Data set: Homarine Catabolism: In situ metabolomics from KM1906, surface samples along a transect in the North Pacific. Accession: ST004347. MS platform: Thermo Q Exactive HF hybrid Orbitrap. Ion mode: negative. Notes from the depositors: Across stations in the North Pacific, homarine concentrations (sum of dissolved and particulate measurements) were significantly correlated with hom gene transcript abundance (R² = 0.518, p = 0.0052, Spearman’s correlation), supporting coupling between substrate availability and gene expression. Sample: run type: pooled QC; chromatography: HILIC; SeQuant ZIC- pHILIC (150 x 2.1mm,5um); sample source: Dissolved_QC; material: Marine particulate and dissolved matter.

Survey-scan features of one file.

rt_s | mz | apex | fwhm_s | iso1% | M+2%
1059 | 94.003 | 7.6e4 | 9 | - | -
1059 | 328.879 | 6.2e4 | 49 | - | -
1060 | 234.933 | 1.2e5 | 71 | - | -
1060 | 165.041 | 5.4e4 | 7 | - | -
1060 | 334.897 | 4.9e4 | 26 | - | -
1061 | 406.903 | 7.4e4 | 12 | - | -
1061 | 74.992 | 7.1e4 | 43 | - | -
1061 | 184.938 | 5.8e4 | 19 | - | -
1062 | 130.040 | 2.9e5 | 9 | - | -
1062 | 179.057 | 6.9e4 | 8 | - | -
1062 | 174.067 | 6.9e4 | 6 | - | -
1062 | 135.067 | 6.4e4 | 8 | - | -
1062 | 164.082 | 5.2e4 | 18 | - | -
1062 | 127.050 | 4.7e4 | 8 | - | -
1062 | 72.992 | 4.6e4 | 8 | - | -
1062 | 154.062 | 4.4e4 | 8 | - | -
1063 | 237.125 | 6.2e4 | 12 | - | -
1063 | 196.936 | 6.1e4 | 43 | - | -
1063 | 203.093 | 4.8e4 | 11 | - | -
1063 | 99.044 | 4.0e4 | 10 | - | -
1064 | 216.089 | 9.3e4 | 5 | - | -
1064 | 185.083 | 6.9e4 | 14 | - | -
1064 | 143.071 | 5.2e4 | 31 | - | -
1064 | 337.899 | 5.2e4 | 8 | - | -
1064 | 113.060 | 4.7e4 | 8 | - | -
1066 | 396.866 | 4.9e4 | 8 | - | -
1066 | 196.903 | 4.9e4 | 11 | - | -
1067 | 414.877 | 7.5e4 | 11 | - | -
1067 | 88.987 | 6.4e4 | 10 | - | -
1067 | 616.791 | 4.3e4 | 5 | - | -
1068 | 350.861 | 5.7e4 | 12 | - | -
1068 | 252.925 | 4.5e4 | 4 | - | -
1069 | 322.849 | 1.9e5 | 21 | - | -
1069 | 270.926 | 9.8e4 | 15 | - | -
1069 | 98.955 | 6.9e4 | 15 | - | -
1070 | 434.840 | 8.3e4 | 19 | - | -
1070 | 61.036 | 6.4e4 | 17 | - | -
1070 | 165.019 | 6.3e4 | 29 | - | -
1070 | 460.836 | 4.8e4 | 7 | - | -
1071 | 61.001 | 3.2e5 | 10 | - | -
